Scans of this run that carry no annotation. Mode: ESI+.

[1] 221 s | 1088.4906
VS [>70%]: 1088.4894
S [30-70%]: 129.1048,732.3350,886.4183
M [10-30%]: 155.0825,530.1891,581.2646,700.3085,701.3076,887.3672,941.5633,999.4263,999.4910,1086.4760

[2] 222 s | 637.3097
VS [>70%]: 129.1012
S [30-70%]: 213.0879,244.1295
M [10-30%]: 120.0812,157.0994,213.1597,215.1387,226.1191,231.0919,234.1417,240.1317,258.1434,624.3423,637.3099

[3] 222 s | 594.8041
VS [>70%]: 136.0753,147.1122,594.8039
S [30-70%]: 101.0707,110.0691,120.0800,129.1015,130.0862,174.0607,187.1422,197.1240,201.1249,207.1118,226.1171

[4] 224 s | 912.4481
VS [>70%]: 316.1124
S [30-70%]: 288.1227,317.1162,387.1491,388.1495,912.4545
M [10-30%]: 212.1063,227.0641,245.0740,260.1945,486.2225,503.3290,705.4213,755.4017

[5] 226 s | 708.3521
VS [>70%]: 250.1178,278.1113
S [30-70%]: 377.1797
M [10-30%]: 132.1047,136.0744,229.1171,233.0898,251.1164,279.1177,300.1537,360.1609,378.1831,506.2242,577.2652

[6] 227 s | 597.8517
VS [>70%]: 200.1387,325.1857,379.2207
S [30-70%]: 183.1461,195.1099,228.1335,282.1688,330.6942,379.7202,466.2719,563.3301
M [10-30%]: 126.0538,129.1013,369.2210

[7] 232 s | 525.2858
VS [>70%]: 129.1019
S [30-70%]: 110.0705,120.0824,136.0757,155.0818,157.0961,172.1079,173.0531,173.1281,182.0934,187.1054,201.1232,332.2256,337.1820

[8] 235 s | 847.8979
VS [>70%]: 129.1020,847.9030
M [10-30%]: 120.0778,209.0862,226.1190,244.1287,373.1716,409.2057,415.1591,537.3011,544.2031,838.8955
W [<10%]: 516.2141,779.4173

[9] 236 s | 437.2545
VS [>70%]: 147.0437,201.1227
S [30-70%]: 204.1011,292.2013
M [10-30%]: 141.1010,155.1190,156.1023,202.1260,204.1318,216.0970,275.1754,283.1775,301.1852,317.2208

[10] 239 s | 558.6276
VS [>70%]: 136.0749,254.1567,447.2232
S [30-70%]: 120.0795,129.1023,159.0923,169.1322,185.1032,197.1290,217.0829,217.1331,226.1184,245.0777,365.1985

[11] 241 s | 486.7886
VS [>70%]: 140.0701,185.1278,201.0866,314.1713
S [30-70%]: 147.1127,157.1331,173.0909,184.1079,185.0926,212.1032,246.1814,283.1408,396.2226,477.7811

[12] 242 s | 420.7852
VS [>70%]: 201.1216
S [30-70%]: 110.0683,120.0802,129.1008,130.0832,147.1134,175.1196,185.1637,199.1821,202.1230,213.1592,226.0798,244.0918,269.1267

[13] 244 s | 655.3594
VS [>70%]: 229.1020,584.3395
S [30-70%]: 129.0999,153.1004,185.0915,201.1094,299.1662,328.1665,541.8082,542.3128,585.3453
M [10-30%]: 227.1054,487.2839,541.3041

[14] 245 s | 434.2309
VS [>70%]: 110.0708,129.1022,345.2230
S [30-70%]: 120.0794,171.1100,172.1069,175.1193,201.1226,209.0926,226.1189,232.1369,251.1474,282.0668,328.2006

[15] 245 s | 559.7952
VS [>70%]: 129.1030,136.0751,175.0699,318.0945
S [30-70%]: 131.0798,159.0924,185.0540,186.1220,201.1204,211.1389,228.1318,300.0794,447.2198,462.2704

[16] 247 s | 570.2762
VS [>70%]: 129.1019
S [30-70%]: 110.0707,136.0749,147.1119,159.0936,183.1468,259.1411,276.1697
M [10-30%]: 104.0516,185.0867,187.1039,197.1288,211.1408,213.0845

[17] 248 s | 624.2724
VS [>70%]: 622.0294
M [10-30%]: 540.0040
W [<10%]: 261.0901,393.9715,475.9924,477.9902,558.0151

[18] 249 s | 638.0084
VS [>70%]: 147.1124,173.1275,260.1966
S [30-70%]: 129.1015,130.0860,154.0962,155.0818,172.1072,182.0906,200.1032,272.1228,283.1390,337.1863,632.3370

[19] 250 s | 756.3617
VS [>70%]: 756.3644
M [10-30%]: 110.0714,120.0812,129.1009,136.0759,201.1187,240.0972,287.1369,467.2382,468.2496,532.2842,546.2783,552.3251,720.8553

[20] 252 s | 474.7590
VS [>70%]: 120.0800
S [30-70%]: 110.0686,129.1006,136.0740,143.1176,171.1116,175.1187,185.0926,185.1634,201.1218,215.1192,245.0719,257.1616,263.1007

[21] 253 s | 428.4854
VS [>70%]: 129.1024
S [30-70%]: 120.0806,147.1122
M [10-30%]: 111.0929,130.1003,184.1114,199.1805,209.0921,217.0815,226.1177,244.1237,275.2054,276.2093,355.1579

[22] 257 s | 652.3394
VS [>70%]: 110.0712,201.1233,226.1175,355.1641
S [30-70%]: 120.0794,129.1022,173.1268,187.1423,227.1027,269.1635,296.1563,454.2286,469.2343,554.2971

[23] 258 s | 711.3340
VS [>70%]: 136.0743
S [30-70%]: 120.0777,244.1646,286.1415
M [10-30%]: 157.0941,158.0951,175.1139,183.1494,201.1185,226.1196,228.1336,244.0939,246.1396,328.1143

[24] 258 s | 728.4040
VS [>70%]: 728.4053
S [30-70%]: 136.0756
M [10-30%]: 110.0744,120.0773,183.1475,198.1242,209.0919,213.0869,226.1165,229.1134,235.1216,428.2047,646.4312,719.8980

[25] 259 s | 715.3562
VS [>70%]: 136.0750
S [30-70%]: 253.1175
M [10-30%]: 120.0799,129.1014,137.0782,157.0967,187.0714,226.1189,247.1051,286.1397
W [<10%]: 102.0562,119.0493,173.1273,254.1190

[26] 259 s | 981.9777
VS [>70%]: 272.1706
S [30-70%]: 173.1269,201.1229,373.2190,501.2788,616.3015,981.9807
M [10-30%]: 175.1174,217.0864,255.1443,429.2357,530.2747,599.2881,729.3878

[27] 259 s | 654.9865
VS [>70%]: 173.1278,201.1207
S [30-70%]: 229.1140,272.1699,616.2988
M [10-30%]: 129.1026,159.0853,199.0671,202.0821,202.1244,227.0963,255.1413,269.1621,469.2397

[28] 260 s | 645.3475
VS [>70%]: 201.1053,229.0996
S [30-70%]: 153.1017,272.1696,376.1689
M [10-30%]: 120.0808,203.0989,216.0981,230.1004,233.1645,251.1208,255.1458,261.1573,330.1433

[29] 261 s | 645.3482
VS [>70%]: 153.1023,201.1047,229.1003
S [30-70%]: 272.1695,376.1655
M [10-30%]: 110.0699,120.0797,129.1020,203.0962,213.0859,216.0990,255.1421,261.1584,377.1721

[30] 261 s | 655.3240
VS [>70%]: 136.0756,173.1279,331.0819
S [30-70%]: 120.0807,129.1018,157.1321,181.0597,187.1034,199.0698,201.1234,244.1694,246.1329,255.1435,341.2198

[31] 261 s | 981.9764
VS [>70%]: 272.1685
S [30-70%]: 173.1265,201.1230,357.1983,371.1495,373.2146,383.2247,616.3006,873.9495,981.9837
M [10-30%]: 283.1393,314.2061,519.2431,975.4944

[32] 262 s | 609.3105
VS [>70%]: 244.1655
S [30-70%]: 173.1278,245.0768,328.1134,346.1244
M [10-30%]: 136.0753,201.1226,217.0817,217.1166,245.1653,343.2339,491.1723,573.2595,591.2720

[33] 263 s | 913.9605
VS [>70%]: 913.9577
S [30-70%]: 244.1657
M [10-30%]: 129.1008,136.0762,226.1502,245.0795,245.1661,328.1100,340.1774,343.2323,529.2529,545.7789,651.7988,652.8361

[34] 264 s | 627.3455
VS [>70%]: 120.0819,129.1021,183.1122,183.1481,226.1194,297.1528,603.6660
S [30-70%]: 136.0737,169.0964,175.1183,198.1186,200.1380,201.1236,228.1340

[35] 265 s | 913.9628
VS [>70%]: 244.1660,913.9596
S [30-70%]: 136.0758,226.1588,479.2377,529.2604
M [10-30%]: 120.0813,147.1130,173.1284,530.2676,652.3004,661.3224,662.2818,792.8879

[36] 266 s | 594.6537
VS [>70%]: 237.1339
S [30-70%]: 110.0719,129.1023,147.1123,159.0930,166.0606,204.1327,390.2135
M [10-30%]: 120.0812,201.1201,220.1072,223.1554,240.1335,350.2177

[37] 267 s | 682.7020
VS [>70%]: 173.1275
S [30-70%]: 129.1033,201.1226
M [10-30%]: 120.0788,136.0765,187.1425,197.1271,229.1151,229.1565,259.0915,358.1618,389.2391,400.2190,622.0275

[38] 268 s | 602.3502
VS [>70%]: 183.1468,489.2704
S [30-70%]: 120.0836,211.1456,227.1004,242.1489,261.1216,392.2144,490.2696
M [10-30%]: 129.1040,185.1278,229.1213,233.1285,342.1216

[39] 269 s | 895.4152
VS [>70%]: 136.0756,292.1278
S [30-70%]: 522.2715,895.4081
M [10-30%]: 137.0785,181.0960,216.0963,229.1541,275.1017,278.1554,405.2130,425.2259,523.2778,891.9766

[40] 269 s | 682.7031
VS [>70%]: 173.1264,201.1237
S [30-70%]: 101.0693,120.0829,129.1008,136.0751,141.0637,212.1036,213.0873,229.1183,229.1567,312.1541,358.1644,622.0246

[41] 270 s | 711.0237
VS [>70%]: 173.1276
S [30-70%]: 201.1224
M [10-30%]: 157.1314,215.1358,216.0952,411.2459
W [<10%]: 129.1005,174.1329,175.1166,187.1424,274.1054,314.1531,418.1526,687.3679

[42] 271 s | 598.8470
VS [>70%]: 129.1013,136.0751,157.1327,242.1502
S [30-70%]: 120.0802,158.1380,185.1284,199.1749,201.1221,261.1254,327.2369,342.1298,473.2777,489.2637

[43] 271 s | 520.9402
VS [>70%]: 271.0588
S [30-70%]: 213.0869
M [10-30%]: 110.0692,120.0806,129.1036,143.0805,185.0893,191.0845,201.1222,215.1017,233.1621,244.1646,272.0598,273.0648

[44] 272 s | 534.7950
VS [>70%]: 129.1016,157.1326,292.1414
S [30-70%]: 110.0712,173.1274,185.1255,195.0852,217.1316,243.1105,261.1562,372.1881,374.1650,405.2221,503.2612

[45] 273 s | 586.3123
VS [>70%]: 120.0799
S [30-70%]: 110.0737,129.1039,145.0986,147.1130,155.0821,159.0557,159.0909,173.1280,183.1480,185.1648,211.1413,213.1560,258.1413

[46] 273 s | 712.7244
VS [>70%]: 110.0705,157.1325,173.1289,292.1371,405.2213
S [30-70%]: 201.1232,204.1341,217.1319,261.1537,308.1743,374.1639,377.2234,560.8107,712.7246

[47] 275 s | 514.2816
VS [>70%]: 201.1214,213.0856
S [30-70%]: 110.0711,129.1007,143.0806,185.0908,187.1081,191.0806,214.0894,229.1176,244.1662,301.1870,343.1578,429.2807

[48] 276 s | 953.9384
VS [>70%]: 913.4586,913.9604
S [30-70%]: 244.1646,914.4615
M [10-30%]: 136.0750,226.1524,245.1669,914.9609
W [<10%]: 129.1014,343.2292,610.2929,652.3100,915.4664,915.9676

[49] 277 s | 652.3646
VS [>70%]: 185.1643,213.1587
S [30-70%]: 199.1066,227.1010,288.2012,314.2052,495.7648,496.2668
M [10-30%]: 175.1179,215.1385,340.1843,488.2794,546.2860,643.3633

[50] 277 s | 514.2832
VS [>70%]: 213.0860
S [30-70%]: 143.0808,185.0922,201.1230,228.1324,229.1188,301.1890
M [10-30%]: 110.0698,129.1009,155.0801,173.1277,215.1033,344.1463,429.2784

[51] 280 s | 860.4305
VS [>70%]: 577.7855,578.2883
S [30-70%]: 187.0710,213.0870,218.1496,312.1554,426.2011,487.2498,578.7882,616.2869
M [10-30%]: 300.1552,415.1833,699.3703,843.4178

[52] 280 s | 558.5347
VS [>70%]: 136.0754
S [30-70%]: 120.0800,169.1355,173.1289,197.1270,217.0834,225.1001,237.1323,245.0737,328.1110,346.1186,355.1974,423.2220
M [10-30%]: 265.1223

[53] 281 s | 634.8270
VS [>70%]: 203.1013,231.0973,244.1651
S [30-70%]: 129.1024,136.0748,147.1113,185.0941,200.1388,228.1344,232.1002,262.1214,290.1129,345.1385,357.1771

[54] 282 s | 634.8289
VS [>70%]: 120.0800,203.1036,244.1628
S [30-70%]: 110.0721,129.1019,136.0755,147.1123,200.1365,201.1232,213.0873,231.0955,345.1377,371.1759,377.1822

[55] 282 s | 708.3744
VS [>70%]: 129.1012,136.0760,169.1337,401.1782
S [30-70%]: 199.1053,201.1232,227.1030,228.1340,286.1461,299.2056,312.1583,358.2068,369.1790,694.3179

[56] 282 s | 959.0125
VS [>70%]: 244.1647
S [30-70%]: 336.1191,959.0190
M [10-30%]: 136.0749,245.1652,251.1035,290.1097,412.2276,430.2300,480.1647,565.2634,593.2574,707.3021,887.9789

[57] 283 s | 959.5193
VS [>70%]: 244.1646
S [30-70%]: 959.5187
M [10-30%]: 136.0745,183.1454,229.1543,245.1659,336.1167,412.2125,458.3003,462.1556,575.2426,576.2506,594.2567,887.5172

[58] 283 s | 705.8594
VS [>70%]: 129.1017,155.0826,201.1232,227.1038,284.1230,383.1638
S [30-70%]: 127.0862,136.0765,197.1301,199.1079,200.1025,225.0956,312.1550,694.3130

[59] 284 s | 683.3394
VS [>70%]: 120.0797,129.1003,244.1644
S [30-70%]: 104.0527,155.0799,183.1425,207.1101,211.1448,215.1090,622.0288
M [10-30%]: 110.0691,217.0972,226.1146,235.1100

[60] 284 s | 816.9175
VS [>70%]: 244.1652,470.2610
M [10-30%]: 161.0745,188.1010,189.0687,216.0977,303.1104,336.1189,386.1487,404.1596,471.2584,489.2432,499.2341,517.2404

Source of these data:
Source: Mus musculus
Acquired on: maXis
Preparation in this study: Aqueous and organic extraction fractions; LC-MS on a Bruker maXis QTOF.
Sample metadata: extract: aqueous
Study: Mouse dataset
